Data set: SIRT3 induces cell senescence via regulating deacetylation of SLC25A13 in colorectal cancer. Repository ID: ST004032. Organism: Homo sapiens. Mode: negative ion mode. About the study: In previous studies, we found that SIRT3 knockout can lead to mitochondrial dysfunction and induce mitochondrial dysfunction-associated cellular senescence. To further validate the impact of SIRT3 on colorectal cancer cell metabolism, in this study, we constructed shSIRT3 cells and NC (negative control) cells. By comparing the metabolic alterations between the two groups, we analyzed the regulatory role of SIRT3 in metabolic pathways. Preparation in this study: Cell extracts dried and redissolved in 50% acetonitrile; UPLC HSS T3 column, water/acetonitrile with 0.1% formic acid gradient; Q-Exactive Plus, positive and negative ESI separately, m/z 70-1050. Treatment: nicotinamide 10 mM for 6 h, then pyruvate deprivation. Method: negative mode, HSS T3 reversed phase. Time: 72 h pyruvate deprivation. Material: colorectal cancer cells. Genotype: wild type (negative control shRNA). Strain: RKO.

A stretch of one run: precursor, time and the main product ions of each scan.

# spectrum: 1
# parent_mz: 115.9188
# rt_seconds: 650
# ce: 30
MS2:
• (73.028,15%)
• (74.023,1%)
• (99.007,2%)
• (99.924,54%)
• (100.924,2%)
• (115.919,100%)
//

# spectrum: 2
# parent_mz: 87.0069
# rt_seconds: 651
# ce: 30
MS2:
• (59.012,4%)
• (68.310,17%)
• (70.854,2%)
• (87.007,100%)
//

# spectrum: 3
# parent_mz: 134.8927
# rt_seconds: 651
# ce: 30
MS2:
• (65.013,1%)
• (92.024,14%)
• (93.033,1%)
• (99.924,2%)
• (106.039,1%)
• (134.893,100%)
//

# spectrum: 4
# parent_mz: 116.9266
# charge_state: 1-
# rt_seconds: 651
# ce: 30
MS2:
• (73.028,6%)
• (99.007,1%)
• (99.924,15%)
• (100.924,2%)
• (116.927,100%)
//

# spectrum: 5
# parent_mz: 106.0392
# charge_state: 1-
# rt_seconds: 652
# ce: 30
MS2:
• (64.018,12%)
• (65.013,20%)
• (65.997,2%)
• (106.039,100%)
//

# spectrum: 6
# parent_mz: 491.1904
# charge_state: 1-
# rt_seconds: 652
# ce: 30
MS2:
• (78.957,2%)
• (105.069,3%)
• (149.059,100%)
• (150.062,7%)
• (295.263,3%)
//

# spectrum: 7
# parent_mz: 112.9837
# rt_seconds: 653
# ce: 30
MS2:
• (68.994,100%)
• (69.033,8%)
• (71.023,3%)
• (72.007,3%)
• (85.028,3%)
• (97.929,8%)
• (112.984,10%)
//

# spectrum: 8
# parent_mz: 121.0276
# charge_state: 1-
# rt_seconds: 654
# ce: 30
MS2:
• (66.033,1%)
• (67.028,1%)
• (79.028,1%)
• (93.033,1%)
• (94.028,17%)
• (95.023,1%)
• (108.020,1%)
• (121.028,100%)
//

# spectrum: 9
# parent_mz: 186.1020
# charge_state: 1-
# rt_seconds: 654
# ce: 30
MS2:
• (59.012,3%)
• (97.064,1%)
• (99.924,2%)
• (114.054,2%)
• (121.050,3%)
• (125.095,39%)
• (142.085,2%)
• (142.094,1%)
• (144.054,1%)
• (145.075,2%)
• (160.050,1%)
• (169.085,2%)
• (170.071,7%)
• (186.102,100%)
//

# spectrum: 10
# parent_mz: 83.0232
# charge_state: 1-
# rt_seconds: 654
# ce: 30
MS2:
• (66.957,3%)
• (83.023,100%)
//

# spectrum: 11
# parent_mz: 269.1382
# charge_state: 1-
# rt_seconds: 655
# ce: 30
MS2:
• (62.962,15%)
• (72.991,100%)
• (181.101,6%)
• (195.137,14%)
• (225.091,3%)
//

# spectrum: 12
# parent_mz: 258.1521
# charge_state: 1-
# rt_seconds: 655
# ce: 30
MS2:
• (61.987,33%)
• (71.038,19%)
• (78.957,30%)
• (87.095,17%)
• (96.968,100%)
• (99.924,90%)
• (107.996,18%)
• (146.936,16%)
• (197.095,31%)
• (215.106,95%)
• (258.152,100%)
//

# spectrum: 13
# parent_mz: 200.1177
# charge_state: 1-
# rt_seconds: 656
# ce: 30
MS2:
• (59.012,3%)
• (139.111,2%)
• (156.101,1%)
• (162.837,2%)
• (170.070,3%)
• (183.100,1%)
• (200.118,100%)
//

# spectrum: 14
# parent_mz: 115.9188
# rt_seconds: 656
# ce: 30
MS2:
• (73.028,25%)
• (74.023,2%)
• (99.007,2%)
• (99.924,56%)
• (115.919,100%)
//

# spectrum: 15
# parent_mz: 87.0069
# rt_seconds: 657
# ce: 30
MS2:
• (59.012,4%)
• (67.956,24%)
• (70.770,2%)
• (87.007,100%)
//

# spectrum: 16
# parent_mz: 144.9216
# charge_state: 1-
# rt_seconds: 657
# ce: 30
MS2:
• (81.032,6%)
• (83.048,100%)
• (84.052,4%)
• (99.080,18%)
• (100.932,17%)
• (101.059,97%)
• (101.950,4%)
• (102.033,21%)
• (102.054,6%)
• (102.062,6%)
• (105.044,6%)
• (115.919,81%)
• (116.919,19%)
• (118.039,85%)
• (132.052,4%)
//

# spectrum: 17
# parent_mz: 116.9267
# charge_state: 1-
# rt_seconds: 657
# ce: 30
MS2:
• (73.028,5%)
• (99.924,14%)
• (100.924,2%)
• (116.927,100%)
//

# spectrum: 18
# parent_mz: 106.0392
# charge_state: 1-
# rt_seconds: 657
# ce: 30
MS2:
• (64.005,2%)
• (64.018,11%)
• (65.013,20%)
• (65.997,1%)
• (106.039,100%)
//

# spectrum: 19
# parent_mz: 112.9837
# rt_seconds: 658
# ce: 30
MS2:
• (68.994,100%)
• (69.033,7%)
• (71.023,2%)
• (72.007,2%)
• (85.028,10%)
• (97.930,3%)
• (112.984,3%)
//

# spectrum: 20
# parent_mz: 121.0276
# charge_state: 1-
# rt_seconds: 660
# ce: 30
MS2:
• (66.033,1%)
• (67.028,1%)
• (79.028,1%)
• (80.049,1%)
• (93.033,1%)
• (94.028,16%)
• (108.020,1%)
• (121.028,100%)
//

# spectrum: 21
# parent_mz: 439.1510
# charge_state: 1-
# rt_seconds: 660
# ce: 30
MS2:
• (54.929,3%)
• (60.962,4%)
• (76.990,4%)
• (77.962,4%)
• (78.957,100%)
• (96.110,4%)
• (140.010,79%)
• (141.014,6%)
• (209.083,4%)
• (232.814,4%)
• (321.907,5%)
• (377.244,4%)
• (378.248,56%)
• (417.898,4%)
//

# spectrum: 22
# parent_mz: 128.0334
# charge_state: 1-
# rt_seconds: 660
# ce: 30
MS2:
• (82.028,2%)
• (85.028,8%)
• (101.023,4%)
• (128.033,100%)
//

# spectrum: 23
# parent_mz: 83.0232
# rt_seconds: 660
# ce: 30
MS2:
• (66.957,2%)
• (68.000,1%)
• (83.023,100%)
//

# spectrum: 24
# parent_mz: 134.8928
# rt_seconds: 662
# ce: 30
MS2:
• (65.013,1%)
• (92.024,12%)
• (99.924,2%)
• (134.893,100%)
//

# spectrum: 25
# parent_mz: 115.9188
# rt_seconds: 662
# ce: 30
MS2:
• (73.028,15%)
• (99.924,55%)
• (115.919,100%)
//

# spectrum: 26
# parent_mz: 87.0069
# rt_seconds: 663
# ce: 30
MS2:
• (59.012,3%)
• (68.308,8%)
• (68.312,10%)
• (83.613,2%)
• (87.007,100%)
//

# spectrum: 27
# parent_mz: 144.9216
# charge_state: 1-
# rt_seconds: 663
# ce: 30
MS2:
• (64.017,4%)
• (81.033,5%)
• (83.048,100%)
• (84.052,5%)
• (99.079,17%)
• (99.924,5%)
• (100.932,9%)
• (101.059,94%)
• (102.033,22%)
• (102.055,4%)
• (115.919,78%)
• (116.919,8%)
• (116.926,5%)
• (118.039,65%)
• (119.023,4%)
• (142.949,3%)
//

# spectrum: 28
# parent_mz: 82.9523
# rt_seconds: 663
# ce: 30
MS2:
• (66.958,3%)
• (68.000,1%)
• (82.952,100%)
//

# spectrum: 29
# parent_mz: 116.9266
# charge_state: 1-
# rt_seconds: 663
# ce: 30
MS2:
• (73.028,6%)
• (99.924,14%)
• (100.924,2%)
• (116.927,100%)
//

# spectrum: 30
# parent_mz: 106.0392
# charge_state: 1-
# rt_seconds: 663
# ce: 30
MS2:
• (64.018,12%)
• (65.013,18%)
• (65.997,1%)
• (106.039,100%)
//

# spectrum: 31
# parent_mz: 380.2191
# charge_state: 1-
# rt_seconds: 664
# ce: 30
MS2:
• (78.957,38%)
• (121.999,2%)
• (140.010,28%)
• (152.994,4%)
• (181.158,1%)
• (183.174,29%)
• (184.177,3%)
• (196.036,44%)
• (319.166,7%)
• (320.171,1%)
• (380.219,100%)
//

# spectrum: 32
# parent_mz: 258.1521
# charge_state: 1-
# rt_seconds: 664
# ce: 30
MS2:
• (78.957,24%)
• (96.968,85%)
• (98.898,17%)
• (99.924,81%)
• (145.940,28%)
• (161.077,20%)
• (214.162,20%)
• (258.151,100%)
//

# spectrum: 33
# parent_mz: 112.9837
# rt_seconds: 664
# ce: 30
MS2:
• (68.994,100%)
• (69.033,9%)
• (71.023,2%)
• (85.027,9%)
• (86.023,3%)
• (97.929,7%)
• (112.984,7%)
//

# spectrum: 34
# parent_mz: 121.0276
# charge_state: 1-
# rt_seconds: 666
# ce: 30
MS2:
• (66.033,1%)
• (79.028,1%)
• (94.028,17%)
• (108.020,1%)
• (121.028,100%)
//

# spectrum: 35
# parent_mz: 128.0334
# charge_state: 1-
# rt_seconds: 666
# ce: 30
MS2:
• (82.028,1%)
• (84.043,1%)
• (85.028,8%)
• (101.023,4%)
• (128.033,100%)
//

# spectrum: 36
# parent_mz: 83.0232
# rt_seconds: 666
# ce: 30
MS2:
• (66.957,3%)
• (83.023,100%)
//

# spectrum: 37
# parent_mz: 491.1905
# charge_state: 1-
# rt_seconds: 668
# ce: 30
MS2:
• (78.957,5%)
• (105.069,3%)
• (149.059,100%)
• (150.062,7%)
• (152.994,2%)
• (196.036,4%)
• (295.262,15%)
//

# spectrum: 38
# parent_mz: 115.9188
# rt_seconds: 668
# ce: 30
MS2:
• (73.028,13%)
• (99.924,56%)
• (100.924,2%)
• (115.919,100%)
//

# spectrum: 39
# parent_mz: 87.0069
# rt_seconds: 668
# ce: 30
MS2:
• (53.477,2%)
• (59.012,3%)
• (67.723,31%)
• (76.342,2%)
• (87.007,100%)
//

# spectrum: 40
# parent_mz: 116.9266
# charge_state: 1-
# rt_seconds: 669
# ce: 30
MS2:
• (73.028,4%)
• (99.924,15%)
• (100.924,2%)
• (116.927,100%)
//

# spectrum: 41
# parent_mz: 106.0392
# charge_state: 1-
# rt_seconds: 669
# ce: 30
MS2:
• (64.017,11%)
• (65.013,19%)
• (65.997,1%)
• (102.860,1%)
• (106.039,100%)
//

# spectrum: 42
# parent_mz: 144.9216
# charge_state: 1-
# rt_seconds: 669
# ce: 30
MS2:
• (59.012,8%)
• (63.011,4%)
• (65.013,4%)
• (74.914,3%)
• (77.012,3%)
• (80.915,5%)
• (81.033,4%)
• (83.048,100%)
• (99.080,17%)
• (100.932,7%)
• (101.059,100%)
• (102.033,21%)
• (102.055,4%)
• (102.062,4%)
• (105.043,6%)
• (115.919,73%)
• (116.919,5%)
• (118.039,57%)
• (119.042,4%)
• (133.173,3%)
//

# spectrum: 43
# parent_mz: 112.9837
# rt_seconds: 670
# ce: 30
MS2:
• (68.994,100%)
• (69.033,8%)
• (71.023,2%)
• (72.007,3%)
• (85.027,4%)
• (97.929,10%)
• (112.984,4%)
//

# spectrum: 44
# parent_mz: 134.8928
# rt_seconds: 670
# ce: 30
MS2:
• (65.013,1%)
• (92.024,12%)
• (99.924,2%)
• (106.039,1%)
• (134.893,100%)
//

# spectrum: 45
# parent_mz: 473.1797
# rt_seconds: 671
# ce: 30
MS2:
• (205.159,34%)
• (249.185,100%)
• (325.183,64%)
//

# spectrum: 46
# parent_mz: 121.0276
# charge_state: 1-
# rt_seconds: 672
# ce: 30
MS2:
• (66.033,1%)
• (67.028,1%)
• (93.033,1%)
• (94.028,18%)
• (108.020,1%)
• (121.028,100%)
//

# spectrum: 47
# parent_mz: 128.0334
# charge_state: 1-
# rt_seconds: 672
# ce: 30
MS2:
• (82.028,2%)
• (84.044,1%)
• (85.028,10%)
• (101.023,4%)
• (128.033,100%)
//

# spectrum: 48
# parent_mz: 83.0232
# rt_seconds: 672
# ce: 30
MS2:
• (66.957,4%)
• (68.000,1%)
• (83.023,100%)
//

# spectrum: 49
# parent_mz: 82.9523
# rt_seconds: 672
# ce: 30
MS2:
• (56.000,1%)
• (66.957,4%)
• (68.000,1%)
• (82.952,100%)
//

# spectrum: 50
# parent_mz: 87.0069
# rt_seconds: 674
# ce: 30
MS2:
• (59.012,3%)
• (77.978,2%)
• (87.007,100%)
//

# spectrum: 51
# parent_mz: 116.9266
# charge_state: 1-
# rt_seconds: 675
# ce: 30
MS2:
• (73.028,3%)
• (99.924,16%)
• (100.924,2%)
• (116.927,100%)
//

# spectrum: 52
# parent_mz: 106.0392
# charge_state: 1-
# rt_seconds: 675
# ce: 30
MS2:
• (64.018,11%)
• (65.013,18%)
• (65.997,2%)
• (79.028,1%)
• (106.039,100%)
//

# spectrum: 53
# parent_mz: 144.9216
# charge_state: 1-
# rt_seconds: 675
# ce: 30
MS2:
• (77.013,4%)
• (81.044,4%)
• (83.048,89%)
• (94.115,4%)
• (99.080,4%)
• (100.932,18%)
• (101.059,100%)
• (101.951,5%)
• (102.033,23%)
• (105.044,5%)
• (115.919,74%)
• (116.918,4%)
• (118.039,66%)
• (119.042,4%)
• (124.075,3%)
• (129.981,4%)
//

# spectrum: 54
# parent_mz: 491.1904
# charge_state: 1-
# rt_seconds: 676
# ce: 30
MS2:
• (105.069,3%)
• (149.059,100%)
• (150.062,7%)
• (295.263,8%)
//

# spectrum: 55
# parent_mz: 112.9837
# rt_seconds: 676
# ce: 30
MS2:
• (68.994,100%)
• (69.033,6%)
• (72.007,2%)
• (84.989,3%)
• (85.028,7%)
• (97.929,9%)
• (112.984,7%)
//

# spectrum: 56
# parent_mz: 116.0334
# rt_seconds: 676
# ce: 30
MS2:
• (73.028,22%)
• (99.007,3%)
• (99.924,100%)
• (100.924,2%)
• (116.033,3%)
//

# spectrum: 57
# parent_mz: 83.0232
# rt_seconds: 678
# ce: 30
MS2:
• (66.957,4%)
• (83.023,100%)
//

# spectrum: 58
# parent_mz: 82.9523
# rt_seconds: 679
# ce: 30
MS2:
• (66.957,4%)
• (82.952,100%)
//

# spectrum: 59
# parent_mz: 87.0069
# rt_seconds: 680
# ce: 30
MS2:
• (50.641,2%)
• (51.821,2%)
• (69.808,7%)
• (80.670,3%)
• (87.007,100%)
//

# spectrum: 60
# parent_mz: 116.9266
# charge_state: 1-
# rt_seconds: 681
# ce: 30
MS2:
• (73.028,3%)
• (99.924,15%)
• (100.924,1%)
• (116.927,100%)
//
